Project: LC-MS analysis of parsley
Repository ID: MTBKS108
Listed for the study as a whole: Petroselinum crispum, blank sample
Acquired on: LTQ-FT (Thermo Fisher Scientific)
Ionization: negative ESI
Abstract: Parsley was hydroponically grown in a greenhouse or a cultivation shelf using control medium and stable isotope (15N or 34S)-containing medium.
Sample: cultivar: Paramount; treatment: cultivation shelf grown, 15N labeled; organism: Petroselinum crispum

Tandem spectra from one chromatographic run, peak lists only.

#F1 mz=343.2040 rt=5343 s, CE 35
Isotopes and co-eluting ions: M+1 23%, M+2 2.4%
299.309 100
300.331 62
326.270 18
325.282 17
271.325 3
283.223 3
272.152 3

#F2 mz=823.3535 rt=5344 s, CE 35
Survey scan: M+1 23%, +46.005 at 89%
269.132 100
691.490 45
563.370 35
545.267 22
779.249 15
567.385 15
804.404 13
786.514 12
443.254 10
805.389 9
397.381 8
673.534 8
585.273 8
295.334 7
776.465 7
495.062 6
787.652 5
643.494 4
523.541 4
413.287 4
806.299 4
791.690 4
543.469 4
313.158 3
275.262 3
527.460 3
336.768 3
820.062 3

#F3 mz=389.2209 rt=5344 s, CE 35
371.329 100
317.318 11
373.304 11
345.305 9
372.398 8
209.201 4
343.395 3
261.247 3
291.235 3
275.250 3
305.130 3

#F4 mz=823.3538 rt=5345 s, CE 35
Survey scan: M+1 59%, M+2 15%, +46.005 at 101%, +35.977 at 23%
269.148 100
691.516 82
563.308 38
545.350 25
443.191 15
567.454 11
585.230 10
779.367 7
805.510 7
776.734 6
591.629 6
804.420 5
790.978 5
673.441 5
569.147 4
723.565 4
651.192 3
777.567 3
401.210 3
657.081 3
530.333 3
649.288 3
748.166 3
731.449 3
802.064 2
417.338 2
311.208 2
806.685 2

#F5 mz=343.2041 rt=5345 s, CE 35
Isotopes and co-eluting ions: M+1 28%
299.298 100
300.274 46
325.319 16
326.267 10
271.300 2

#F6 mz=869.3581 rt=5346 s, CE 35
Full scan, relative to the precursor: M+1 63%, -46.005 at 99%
850.424 100
553.419 43
851.782 29
749.365 24
621.669 22
552.380 21
833.726 21
597.355 20
826.997 19
824.494 19
449.157 17
819.473 16
847.519 15
495.535 13
841.270 13
851.114 11
497.168 11
825.365 11
540.294 11
751.172 10
396.037 10
539.250 10
835.869 9
748.753 9
813.793 9
560.603 8
744.493 7
664.423 7

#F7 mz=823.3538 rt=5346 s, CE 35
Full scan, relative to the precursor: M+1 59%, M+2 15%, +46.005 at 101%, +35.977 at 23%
269.108 100
691.503 31
563.391 25
545.200 21
270.093 14
692.474 14
585.353 12
806.623 10
805.618 9
443.258 8
311.072 7
564.460 6
567.313 4
786.724 4
777.559 4
414.311 3
787.879 3
673.292 3
494.499 3
645.709 2
677.425 2

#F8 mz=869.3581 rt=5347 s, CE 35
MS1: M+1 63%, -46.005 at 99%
834.261 100
825.723 91
851.573 64
269.052 55
707.566 52
600.296 48
798.065 43
499.241 39
852.609 37
842.934 37
497.085 36
779.805 34
348.405 34
802.785 31
751.565 30
861.632 30
750.666 30
860.073 29
786.397 29
791.738 26
823.713 22
642.700 21
495.317 19
597.217 18
763.569 17
445.186 17
847.131 16
853.967 15

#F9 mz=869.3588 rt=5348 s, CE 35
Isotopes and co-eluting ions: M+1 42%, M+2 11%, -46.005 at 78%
541.269 100
850.465 99
727.192 87
590.527 68
492.258 64
822.184 62
825.342 60
851.683 39
823.148 37
555.531 34
782.515 30
730.976 29
823.823 28
702.562 26
309.149 25
772.464 24
777.224 22
748.073 20
839.206 19
789.298 19
809.397 17
599.336 16
750.808 16
495.569 14
598.166 14
749.696 14
538.410 12
588.569 12

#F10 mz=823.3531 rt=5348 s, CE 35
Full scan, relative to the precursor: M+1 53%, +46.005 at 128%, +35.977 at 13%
269.022 100
691.403 35
563.263 35
545.275 21
585.123 9
567.317 7
311.108 6
805.428 5
443.071 4
779.532 4
786.542 4
804.527 4
776.176 4
673.462 3
397.137 3
546.402 3
719.094 2

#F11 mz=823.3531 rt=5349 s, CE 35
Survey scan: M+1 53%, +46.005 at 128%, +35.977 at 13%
269.011 100
563.277 35
691.463 35
585.346 15
692.476 11
270.050 10
567.343 9
546.348 7
564.310 7
545.109 6
806.384 5
443.213 5
805.352 4
311.064 3
777.681 3
586.374 3
787.433 2
397.082 2
674.526 2
672.891 2
786.663 2

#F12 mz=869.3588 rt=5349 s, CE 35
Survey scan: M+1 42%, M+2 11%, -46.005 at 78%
852.193 100
514.222 56
807.772 49
773.157 48
815.839 45
826.266 34
727.677 28
628.046 23
599.115 22
823.188 22
540.414 20
855.022 20
593.285 19
766.631 19
841.803 18
842.985 18
758.198 17
751.096 17
797.404 16
462.227 16
539.422 16
838.262 14
805.323 12
767.481 12
667.657 11
482.526 11
794.995 11
837.457 11

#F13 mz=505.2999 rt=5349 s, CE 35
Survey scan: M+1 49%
255.274 100
459.552 29
487.260 28
267.168 22
471.437 16
249.102 13
458.935 12
391.181 10
470.292 8
343.304 8
486.391 7
461.080 7
313.983 5
477.360 5
490.034 5
279.257 5
455.652 4
333.156 4
231.163 4
487.916 4
478.657 4
435.205 3
445.665 3
449.345 3
226.892 3
468.065 3
162.883 2
167.101 2

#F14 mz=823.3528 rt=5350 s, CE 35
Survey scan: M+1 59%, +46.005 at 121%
269.055 100
691.454 40
563.329 34
692.442 21
545.211 20
269.999 11
443.333 9
585.373 8
564.418 7
567.434 7
311.015 6
673.475 5
761.370 4
546.223 4
674.406 3
805.456 3
806.605 3
788.757 3
444.187 2
586.179 2
644.436 2

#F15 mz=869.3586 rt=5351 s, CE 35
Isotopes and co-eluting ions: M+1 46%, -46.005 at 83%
823.567 100
498.322 84
625.086 79
635.459 71
825.551 70
492.981 69
847.987 67
819.186 66
798.666 56
656.634 52
557.253 47
706.092 47
749.729 46
496.411 44
794.176 42
824.491 41
529.319 38
582.306 35
527.316 34
599.085 31
704.968 30
556.303 30
662.126 29
531.446 28
804.685 27
853.670 24
855.770 23
584.477 22

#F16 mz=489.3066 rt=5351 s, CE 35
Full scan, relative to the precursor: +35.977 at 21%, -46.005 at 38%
443.099 100
445.283 37
454.425 35
279.260 30
401.214 15
471.396 13
425.161 5
453.278 4
470.432 4
473.134 4
323.288 3
341.381 3
430.510 3
399.445 3
427.438 3
275.109 2

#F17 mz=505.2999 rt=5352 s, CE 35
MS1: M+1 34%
255.301 100
459.451 63
267.156 39
461.422 30
471.313 30
487.487 26
249.113 25
231.065 15
317.037 12
469.170 10
291.025 10
470.031 9
279.213 8
443.269 8
421.457 8
305.107 8
423.264 7
383.392 7
475.366 6
366.092 6
325.133 5
435.178 4
339.219 4
445.688 4
205.089 4
257.186 4
299.319 4
429.016 4

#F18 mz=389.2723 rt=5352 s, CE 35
371.325 100
372.255 14
373.369 12
317.206 6
343.233 5
345.233 4
209.148 3
353.310 3
333.339 3
327.326 2

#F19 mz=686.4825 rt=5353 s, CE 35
279.315 100
255.316 24
424.450 19
423.505 14
627.140 11
640.082 9
671.258 8
617.840 7
668.562 6
604.704 5
596.527 4
240.145 4
642.508 4
519.504 4
603.594 3
625.534 3
580.585 3
498.665 3
363.370 2
434.369 2
459.816 2

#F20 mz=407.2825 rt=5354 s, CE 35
389.370 100
343.337 5

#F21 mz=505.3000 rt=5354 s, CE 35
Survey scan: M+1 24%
255.209 100
487.080 52
459.557 43
461.241 33
249.004 33
471.314 28
267.038 26
279.244 26
490.290 13
409.216 10
415.328 9
407.318 8
389.218 7
385.827 7
462.477 7
432.526 7
425.120 7
369.035 6
458.913 6
421.191 6
427.447 6
205.050 6
453.401 6
315.278 6
162.797 5
475.716 5
469.159 5
417.252 5

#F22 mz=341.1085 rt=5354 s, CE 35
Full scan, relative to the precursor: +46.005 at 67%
323.342 100
178.996 60
322.667 43
297.259 40
325.364 38
113.036 20
160.843 13
130.905 9
100.991 8
143.009 8
285.107 8
182.944 6
208.762 6
299.198 6
148.992 6
324.320 5
281.296 5
296.325 5
227.182 5
166.148 4
185.112 4
295.207 4
321.171 3
309.367 3
185.925 3
207.205 3
253.262 3
221.095 3

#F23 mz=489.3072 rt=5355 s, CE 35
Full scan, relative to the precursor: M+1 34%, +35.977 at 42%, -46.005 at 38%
443.127 100
279.336 33
454.288 31
471.150 23
445.260 18
401.213 8
315.340 5
381.145 5
399.481 4
325.065 3
422.051 2
413.760 2

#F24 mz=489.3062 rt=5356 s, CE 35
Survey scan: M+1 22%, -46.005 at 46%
443.147 100
454.136 50
279.351 37
445.387 29
471.345 19
470.575 9
472.251 6
401.395 6
473.503 5
405.217 5
295.291 5
399.178 4
444.037 3
381.192 3
147.054 3
460.509 2
434.064 2
431.522 2

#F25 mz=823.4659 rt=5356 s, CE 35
269.007 100
691.424 51
563.214 43
545.227 21
585.388 19
567.348 10
443.161 7
397.374 6
692.563 5
673.502 5
311.273 5
786.608 4
413.364 3
270.036 3
323.301 2

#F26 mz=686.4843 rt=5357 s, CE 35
279.256 100
280.327 41
424.300 17
626.545 15
668.232 13
637.805 11
423.410 10
671.830 10
602.111 9
406.073 7
639.865 5
640.933 5
650.511 4
385.221 4
415.113 4
418.708 4
671.171 3
547.186 3
400.258 3
300.299 3
627.714 3
668.920 3
622.345 3
478.920 2
476.195 2
442.375 2
665.323 2

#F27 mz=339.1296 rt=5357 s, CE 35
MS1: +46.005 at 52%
207.041 100
321.255 53
323.388 18
161.035 15
182.999 11
295.274 7
311.273 6
277.188 5
112.853 4
184.144 4
284.898 3
292.784 3
271.239 3
143.022 3
321.896 2

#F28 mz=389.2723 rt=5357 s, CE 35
371.336 100
372.417 10
343.296 4
345.279 4
353.401 3
317.268 3
374.353 2

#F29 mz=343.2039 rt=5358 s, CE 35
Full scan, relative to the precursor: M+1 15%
325.287 100
298.787 19
159.027 8
297.344 7
243.228 5
283.288 5
173.026 5
324.389 4
270.168 3
188.176 3
199.140 2
171.147 2

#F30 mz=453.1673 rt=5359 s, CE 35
407.305 100
175.050 9
435.096 4
355.352 3
399.163 3
417.063 3

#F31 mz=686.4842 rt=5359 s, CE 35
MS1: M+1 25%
255.241 100
640.336 69
256.254 67
668.382 62
667.658 61
423.435 60
618.311 46
625.498 45
671.445 34
442.540 32
424.372 30
650.510 26
642.600 22
660.640 22
563.162 17
353.171 15
626.532 14
389.356 14
444.417 13
488.496 13
204.071 11
469.875 11
562.456 10
665.993 9
315.273 9
555.381 8
429.525 8
601.888 8

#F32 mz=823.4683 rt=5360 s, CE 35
269.079 100
691.428 56
563.314 41
545.284 18
567.556 11
805.068 9
443.129 7
779.508 7
786.928 7
585.364 6
692.516 6
673.678 4
311.147 3
431.372 3
397.204 3
759.575 2
787.619 2
805.774 2

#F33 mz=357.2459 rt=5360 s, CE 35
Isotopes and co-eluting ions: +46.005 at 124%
339.255 100
341.322 14
323.258 9
313.264 7
271.202 7
315.323 6
215.175 6
229.071 5
243.222 4
321.315 4
269.172 4
283.317 3
171.102 3
255.277 2
187.019 2
347.918 2

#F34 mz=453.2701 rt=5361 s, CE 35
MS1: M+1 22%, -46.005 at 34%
407.323 100
175.031 12
355.279 5
435.225 5
417.111 5
399.163 3

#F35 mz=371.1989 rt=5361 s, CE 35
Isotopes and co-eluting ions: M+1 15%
353.196 100
181.118 59
327.167 32
209.144 12
325.180 11
207.123 10
343.306 8
204.988 7
337.378 6
287.188 6
329.091 5
354.119 4
231.244 4
259.276 4
188.931 4
205.982 3
214.175 3
187.062 2

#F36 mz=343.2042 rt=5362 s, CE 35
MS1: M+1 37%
299.246 100
325.362 31
283.266 3
158.949 2
327.324 2

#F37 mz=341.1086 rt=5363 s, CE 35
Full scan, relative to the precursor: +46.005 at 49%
323.334 100
179.098 46
325.317 26
118.967 16
160.996 13
257.268 13
297.255 11
305.085 8
296.278 8
184.029 7
143.076 7
198.887 5
321.230 5
200.234 5
183.062 4
130.904 4
206.830 4
162.020 4
320.238 4
285.344 4
281.266 3
295.046 3
209.102 3
211.243 3
302.792 3
304.108 3
100.989 2
201.036 2

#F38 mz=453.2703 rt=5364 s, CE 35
407.362 100
174.959 20
417.154 11
399.240 9
355.316 8
299.302 4
435.178 4
339.220 3
357.071 2

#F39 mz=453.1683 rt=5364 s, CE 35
407.429 100
175.010 22
399.089 10
417.275 10
435.105 7
299.246 6
355.264 6
339.139 5
325.191 2

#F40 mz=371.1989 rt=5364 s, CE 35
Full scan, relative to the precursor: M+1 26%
353.272 100
181.093 86
327.207 38
209.097 30
325.214 18
241.246 8
207.210 8
355.305 7
285.319 6
335.101 6
231.275 5
343.412 5
337.377 5
259.157 4
328.807 4
205.044 4
362.419 3
267.330 3
315.118 3
299.328 3
283.149 3
287.359 3
311.284 2
356.413 2
228.136 2
185.997 2
123.011 2
227.133 2

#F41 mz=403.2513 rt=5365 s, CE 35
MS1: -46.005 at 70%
385.281 100
387.411 78
357.077 54
339.238 37
358.737 33
359.392 24
321.254 16
323.186 13
385.926 12
331.286 6
165.101 6
179.165 5
380.743 4
230.143 4
152.991 3
149.159 3
397.312 3
275.105 3
265.309 3
203.220 2
309.317 2
285.241 2

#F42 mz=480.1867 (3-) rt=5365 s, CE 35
434.239 100
461.979 57
463.329 30
435.182 19
339.044 14
460.060 13
392.376 13
422.955 13
281.528 12
357.181 12
436.700 9
396.321 9
477.317 8
174.921 8
450.497 8
255.125 7
282.947 7
365.181 6
279.198 6
399.407 6
299.527 6
331.190 6
377.495 5
417.852 5
419.692 5
391.639 5
280.858 5
293.413 5

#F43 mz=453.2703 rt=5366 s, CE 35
407.355 100
174.967 19
399.178 11
417.218 11
355.388 5
299.308 4
435.052 4
313.343 3
339.208 3
325.284 2
357.267 2

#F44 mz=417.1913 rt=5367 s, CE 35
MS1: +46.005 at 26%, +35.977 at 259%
399.261 100
299.218 89
373.097 47
297.247 40
355.375 38
371.155 23
357.210 21
313.297 19
339.179 19
341.208 18
269.187 15
209.238 14
401.080 12
304.159 10
184.914 9
315.189 8
409.300 8
385.118 8
165.069 8
327.114 7
271.216 7
316.191 7
135.082 6
329.293 6
389.140 5
375.345 5
325.193 4
207.170 4

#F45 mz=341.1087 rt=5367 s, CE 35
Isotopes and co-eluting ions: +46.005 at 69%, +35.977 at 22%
179.007 100
296.973 76
322.765 56
118.999 23
294.939 17
143.058 15
325.331 12
113.017 11
161.025 11
313.078 9
100.918 8
207.162 8
148.947 7
131.058 6
279.030 5
247.284 5
263.045 4
255.154 4
209.054 3
287.148 3
326.269 3
324.350 3
280.782 3
130.083 3
128.966 3
293.858 2

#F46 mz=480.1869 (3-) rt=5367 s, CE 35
433.974 100
461.282 43
417.070 40
462.092 29
355.443 27
435.144 23
281.341 17
463.086 16
241.716 14
175.047 12
299.207 12
398.486 12
361.962 11
381.113 11
351.229 10
426.303 10
371.494 10
407.559 9
443.691 8
231.107 7
391.735 7
298.145 7
430.365 6
250.977 6
369.172 6
436.059 6
297.277 6
374.074 5

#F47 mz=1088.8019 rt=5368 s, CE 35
1043.824 100
1043.138 73
1045.166 60
836.733 55
969.318 44
712.540 44
519.215 41
759.534 31
642.452 31
428.311 29
913.922 27
1052.901 22
787.298 19
723.556 17
1071.384 13
1051.548 8
504.263 7
487.296 6

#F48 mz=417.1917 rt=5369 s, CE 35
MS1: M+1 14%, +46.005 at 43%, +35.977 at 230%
399.112 100
299.340 78
357.240 57
297.348 43
355.336 27
343.168 22
400.152 20
373.031 18
339.186 16
165.099 12
313.310 11
385.304 9
174.950 7
265.991 7
311.153 7
328.999 7
373.828 6
207.039 6
167.083 5
341.402 5
205.890 5
315.235 5
289.230 5
221.255 5
389.107 5
377.046 5
316.182 4
273.257 4

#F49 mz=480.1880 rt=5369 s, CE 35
417.188 100
435.733 59
461.221 50
433.764 44
280.978 40
462.210 38
463.473 34
434.483 32
354.928 31
443.419 20
175.070 19
449.009 18
453.410 18
465.443 14
450.209 13
419.987 12
373.299 12
282.193 11
395.423 11
293.233 10
414.919 10
331.140 9
279.075 9
265.012 8
456.161 8
242.199 8
405.728 8
378.134 7

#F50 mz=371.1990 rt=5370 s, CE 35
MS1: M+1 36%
181.121 100
353.210 81
327.233 47
325.080 28
299.257 13
209.105 10
272.222 8
341.163 8
343.399 6
328.282 4
335.114 4
270.986 4
259.204 4
355.047 4
283.352 3
253.985 3
311.213 3
339.267 3
287.325 3
353.877 2
277.058 2

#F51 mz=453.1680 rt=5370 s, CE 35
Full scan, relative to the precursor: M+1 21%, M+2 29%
175.037 100
409.335 65
408.378 59
417.258 31
399.179 29
299.282 22
355.384 16
419.215 16
339.201 14
357.145 14
313.315 13
401.053 10
325.233 9
437.227 7
200.804 5
341.255 5
163.207 5
436.199 5
418.294 5
273.255 4
407.405 4
410.466 4
209.000 4
420.381 4
411.471 3
385.926 3
303.164 3
427.236 3
